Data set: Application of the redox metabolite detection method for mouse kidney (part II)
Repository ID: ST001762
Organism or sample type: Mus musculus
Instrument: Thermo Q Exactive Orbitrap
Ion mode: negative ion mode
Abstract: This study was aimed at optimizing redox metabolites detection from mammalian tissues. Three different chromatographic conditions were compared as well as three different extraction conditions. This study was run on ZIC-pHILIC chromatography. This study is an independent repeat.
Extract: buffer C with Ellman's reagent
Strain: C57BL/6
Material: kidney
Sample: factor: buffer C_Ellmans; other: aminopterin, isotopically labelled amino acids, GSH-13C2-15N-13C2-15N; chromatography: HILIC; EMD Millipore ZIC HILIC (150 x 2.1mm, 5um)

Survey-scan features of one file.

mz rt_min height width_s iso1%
176.057 10.03 3.4e5 15 -
117.024 10.03 2.9e5 12 -
290.945 10.03 2.5e5 10 -
228.945 10.03 2.2e5 7 -
144.030 10.03 2.1e5 14 -
117.023 10.03 2.0e5 12 -
334.126 10.03 2.0e5 12 26
439.050 10.03 1.9e5 8 24
264.161 10.03 1.9e5 61 -
620.021 10.03 1.5e5 6 -
127.004 10.03 1.2e5 9 -
145.051 10.03 1.1e5 43 -
446.119 10.03 1.1e5 12 -
337.056 10.07 3.4e5 14 5
448.005 10.07 3.4e5 13 -
365.054 10.07 2.7e5 12 -
341.005 10.07 2.3e5 9 -
236.078 10.07 1.7e5 14 -
750.064 10.07 1.6e5 11 -
129.024 10.07 1.4e5 19 -
144.976 10.07 1.4e5 35 -
193.072 10.07 1.3e5 40 -
425.993 10.07 1.2e5 11 -
111.020 10.07 1.1e5 15 -
463.969 10.07 9.8e4 11 -
553.047 10.07 9.4e4 8 -
504.009 10.09 2.4e5 15 26
410.047 10.10 9.2e5 22 20
533.066 10.10 7.8e5 12 18
245.971 10.10 7.7e5 19 -
247.049 10.10 5.2e5 14 13
280.023 10.10 4.9e5 11 -
296.038 10.10 4.7e5 16 -
130.999 10.10 4.1e5 27 -
191.011 10.10 3.5e5 22 -
117.015 10.10 2.9e5 11 -
230.022 10.10 2.8e5 11 -
147.024 10.10 2.7e5 11 -
191.012 10.10 2.6e5 17 -
647.067 10.10 2.5e5 7 10
129.014 10.10 2.0e5 13 -
166.044 10.10 1.5e5 27 -
117.025 10.10 1.4e5 9 -
218.103 10.10 1.2e5 9 -
537.038 10.10 1.1e5 11 -
505.031 10.10 9.7e4 14 -
345.011 10.12 2.5e5 10 -
353.076 10.14 5.8e5 15 11
368.009 10.14 3.7e5 23 13
210.029 10.14 3.6e5 15 -
268.086 10.14 3.2e5 15 -
148.531 10.14 3.0e5 11 -
131.024 10.14 2.5e5 25 -
341.109 10.14 2.2e5 20 -
697.141 10.14 1.5e5 12 -
320.110 10.14 1.3e5 9 -
598.142 10.14 1.1e5 6 -
428.027 10.16 1.1e6 17 15
390.037 10.16 8.7e5 24 -
426.057 10.16 6.9e5 20 -
493.027 10.16 3.2e5 10 12
466.132 10.16 2.2e5 12 27
299.073 10.16 2.2e5 12 -
185.057 10.18 5.6e5 13 -
679.131 10.18 2.4e5 12 -
161.009 10.18 1.8e5 22 -
147.035 10.18 1.8e5 16 -
338.989 10.18 1.6e5 11 -
313.045 10.18 1.6e5 14 -
296.087 10.18 1.3e5 10 -
461.025 10.18 9.8e4 16 -
83.014 10.21 6.6e5 25 -
271.105 10.21 5.5e5 13 10
425.004 10.21 5.0e5 19 13
443.014 10.21 4.4e5 15 17
425.038 10.21 4.1e5 17 -
613.143 10.21 3.7e5 11 33
628.059 10.21 2.5e5 14 -
213.002 10.21 2.2e5 22 -
208.046 10.21 1.6e5 27 -
217.016 10.21 1.6e5 24 -
100.012 10.21 1.5e5 19 -
142.999 10.21 1.4e5 25 -
426.162 10.21 1.4e5 13 27
102.028 10.21 1.3e5 29 -
246.977 10.21 1.1e5 22 -
380.032 10.23 1.7e5 13 -
71.014 10.25 8.2e5 38 -
152.981 10.25 8.0e5 26 -
229.554 10.25 8.0e5 13 -
407.028 10.25 5.3e5 23 -
164.057 10.25 4.7e5 25 -
243.028 10.25 4.2e5 13 -
351.098 10.25 3.8e5 11 14
377.013 10.25 3.7e5 11 10
171.041 10.25 3.1e5 13 -
423.040 10.25 3.1e5 14 -
88.012 10.25 2.8e5 24 -
147.024 10.25 2.3e5 15 -
406.032 10.25 1.8e5 17 -
